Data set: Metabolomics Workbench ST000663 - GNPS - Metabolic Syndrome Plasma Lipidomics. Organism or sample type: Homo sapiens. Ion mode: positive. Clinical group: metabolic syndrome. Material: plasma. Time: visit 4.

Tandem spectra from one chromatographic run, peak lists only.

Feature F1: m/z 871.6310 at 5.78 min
1) 88.0783 <0.03>
2) 88.1129 <0.17>
3) 184.0707 <0.05>
4) 184.0771 <0.05>
5) 219.1739 <0.04>
6) 427.3017 <0.04>
7) 703.5750 <0.24>
8) 756.5441 <0.19>
9) 756.5626 <0.04>
10) 811.4908 <0.06>
11) 811.5250 <0.08>
12) 871.6218 <1.00>

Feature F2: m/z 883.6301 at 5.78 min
1) 100.1143 <0.04>
2) 184.0730 <0.06>
3) 304.0117 <0.05>
4) 446.1814 <0.11>
5) 725.5457 <0.07>
6) 782.5574 <0.04>
7) 801.5569 <0.34>
8) 823.5001 <0.25>
9) 823.5234 <0.45>
10) 823.5607 <0.15>
11) 883.6196 <1.00>

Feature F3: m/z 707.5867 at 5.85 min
1) 125.0014 <0.01>
2) 184.0732 <0.21>
3) 185.0760 <0.11>
4) 186.0778 <0.12>
5) 187.0815 <0.04>
6) 188.0809 <0.01>
7) 651.5115 <0.01>
8) 689.5739 <0.01>
9) 703.5729 <0.01>
10) 704.5737 <0.01>
11) 705.5843 <0.01>
12) 707.5843 <1.00>

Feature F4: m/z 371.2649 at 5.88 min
1) 69.0726 <0.01>
2) 86.0965 <0.03>
3) 118.9206 <0.05>
4) 129.0562 <0.05>
5) 136.9331 <0.03>
6) 162.9481 <0.19>
7) 180.9557 <0.08>
8) 222.0207 <0.06>
9) 227.1744 <0.02>
10) 239.1454 <0.03>
11) 240.0278 <0.07>
12) 249.9484 <0.01>
13) 252.1482 <0.01>
14) 264.2668 <0.11>
15) 264.2824 <0.04>
16) 294.2151 <0.02>
17) 341.7313 <0.01>
18) 362.2610 <0.39>
19) 371.2660 <1.00>

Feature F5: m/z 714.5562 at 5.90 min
1) 184.0730 <0.39>
2) 199.0739 <0.03>
3) 219.1727 <0.07>
4) 255.1398 <0.06>
5) 311.1966 <0.04>
6) 502.4999 <0.04>
7) 542.4879 <0.18>
8) 573.4886 <0.26>
9) 602.3250 <0.10>
10) 666.4810 <0.30>
11) 685.0212 <0.04>
12) 703.5713 <0.70>
13) 704.5731 <0.03>
14) 714.5534 <1.00>

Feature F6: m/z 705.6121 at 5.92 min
1) 184.0735 <1.00>
2) 185.0765 <0.34>
3) 186.0779 <0.14>
4) 687.5748 <0.04>

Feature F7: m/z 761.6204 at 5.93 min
1) 184.0730 <0.37>
2) 703.5716 <1.00>

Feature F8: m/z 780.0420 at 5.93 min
1) 184.0729 <1.00>
2) 185.0765 <0.06>
3) 186.0757 <0.04>
4) 574.5005 <0.04>
5) 596.4773 <0.06>
6) 720.4660 <0.07>
7) 756.5505 <0.06>
8) 757.5504 <0.14>
9) 758.5563 <0.19>
10) 759.5602 <0.07>
11) 761.5906 <0.04>

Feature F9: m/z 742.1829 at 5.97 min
1) 124.9984 <0.04>
2) 184.0738 <1.00>
3) 185.0726 <0.07>
4) 703.5607 <0.06>
5) 726.5367 <0.04>
6) 729.5973 <0.06>

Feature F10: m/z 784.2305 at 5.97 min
1) 125.0003 <0.03>
2) 184.0736 <1.00>
3) 185.0757 <0.17>

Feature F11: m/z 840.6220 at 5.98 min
1) 184.0729 <0.14>
2) 782.5651 <1.00>

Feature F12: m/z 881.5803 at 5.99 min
1) 600.5022 <0.04>
2) 603.5367 <0.26>
3) 604.5323 <1.00>
4) 782.5625 <0.05>
5) 782.5904 <0.04>
6) 821.5046 <0.05>
7) 821.5390 <0.04>
8) 864.5696 <0.14>
